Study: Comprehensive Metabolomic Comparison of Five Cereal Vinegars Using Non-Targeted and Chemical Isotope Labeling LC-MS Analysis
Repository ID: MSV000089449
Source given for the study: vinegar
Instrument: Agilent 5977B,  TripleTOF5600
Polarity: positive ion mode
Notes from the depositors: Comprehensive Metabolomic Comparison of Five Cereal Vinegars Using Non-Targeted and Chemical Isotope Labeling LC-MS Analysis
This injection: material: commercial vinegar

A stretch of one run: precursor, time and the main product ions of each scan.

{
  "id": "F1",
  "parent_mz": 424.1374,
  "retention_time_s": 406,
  "peakList": [[366.152, 100.0], [406.215, 67.0], [332.061, 34.6], [159.093, 30.0], [158.099, 29.9], [383.099, 28.8], [158.092, 27.8], [143.075, 22.7], [383.109, 18.6], [155.977, 17.8], [256.058, 15.2], [91.057, 13.6], [139.973, 11.2], [337.109, 8.7]]
}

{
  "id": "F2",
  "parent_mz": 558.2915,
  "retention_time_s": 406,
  "peakList": [[231.113, 100.0], [158.097, 41.9], [214.088, 29.0], [188.071, 15.2], [168.081, 8.6], [130.065, 4.1]]
}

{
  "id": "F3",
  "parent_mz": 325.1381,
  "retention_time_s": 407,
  "peakList": [[191.082, 100.0], [325.137, 69.9], [149.017, 15.8], [158.097, 12.2], [118.069, 10.5]]
}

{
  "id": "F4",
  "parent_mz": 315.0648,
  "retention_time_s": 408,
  "peakList": [[158.096, 100.0], [223.055, 61.2], [157.973, 35.8], [84.959, 24.6], [143.070, 24.4], [143.078, 20.2], [67.985, 5.9], [56.969, 5.4], [207.028, 5.1]]
}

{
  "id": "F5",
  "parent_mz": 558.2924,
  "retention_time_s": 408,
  "peakList": [[231.113, 100.0], [158.096, 48.5], [214.085, 32.2], [188.068, 20.4], [168.079, 10.4], [143.071, 5.0], [146.061, 4.6], [130.066, 4.3]]
}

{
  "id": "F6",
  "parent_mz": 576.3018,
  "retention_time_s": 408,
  "peakList": [[187.109, 100.0], [215.105, 81.2], [231.115, 48.9], [346.194, 36.5], [214.084, 19.2], [158.094, 17.3], [142.086, 15.7], [188.079, 15.6], [168.077, 8.5], [127.089, 7.4], [170.077, 7.0]]
}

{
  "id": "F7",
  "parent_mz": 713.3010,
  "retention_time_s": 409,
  "peakList": [[253.096, 100.0], [368.180, 79.6], [667.120, 39.0], [713.302, 31.3], [372.139, 29.1], [438.062, 26.3], [386.173, 19.8], [366.128, 19.2], [231.116, 16.6], [158.090, 15.8], [483.178, 14.7], [385.156, 9.9], [253.121, 8.0], [425.042, 6.9]]
}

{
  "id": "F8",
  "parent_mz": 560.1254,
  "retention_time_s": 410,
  "peakList": [[231.113, 100.0], [232.116, 100.0], [158.096, 83.1], [233.119, 63.1], [357.037, 54.4], [159.099, 49.0], [215.086, 36.7], [216.089, 33.2], [188.073, 28.8], [514.148, 28.4], [168.079, 28.0], [214.079, 26.6], [189.078, 19.4], [157.087, 18.8]]
}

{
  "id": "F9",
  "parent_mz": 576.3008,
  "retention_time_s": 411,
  "peakList": [[187.108, 100.0], [215.103, 80.5], [346.201, 50.4], [231.113, 43.8], [158.096, 25.2], [214.085, 16.8], [188.069, 11.3], [328.180, 8.2], [132.100, 7.9], [142.086, 7.2], [346.182, 6.9]]
}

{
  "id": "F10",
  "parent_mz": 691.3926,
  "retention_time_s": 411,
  "peakList": [[346.194, 100.0], [187.107, 73.2], [215.106, 35.4], [599.079, 21.1], [215.096, 9.8], [413.248, 8.8], [529.305, 5.0], [413.272, 4.4]]
}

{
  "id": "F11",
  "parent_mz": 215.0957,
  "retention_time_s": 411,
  "peakList": [[169.084, 100.0], [168.078, 93.3], [155.067, 32.2], [167.068, 26.5], [170.096, 17.2], [128.059, 13.3], [140.057, 10.4], [129.065, 7.8], [130.069, 7.3], [84.958, 6.8], [129.051, 5.6], [142.077, 5.3], [141.054, 5.2], [115.061, 4.2]]
}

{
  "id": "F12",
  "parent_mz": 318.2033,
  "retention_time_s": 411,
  "peakList": [[86.099, 100.0], [205.117, 95.8], [159.113, 66.8], [60.047, 47.5], [72.085, 37.6], [173.132, 31.8], [125.101, 26.9], [118.090, 26.1], [173.125, 24.5], [201.124, 22.0], [72.936, 15.9], [205.135, 13.7], [182.085, 12.5], [176.016, 12.3]]
}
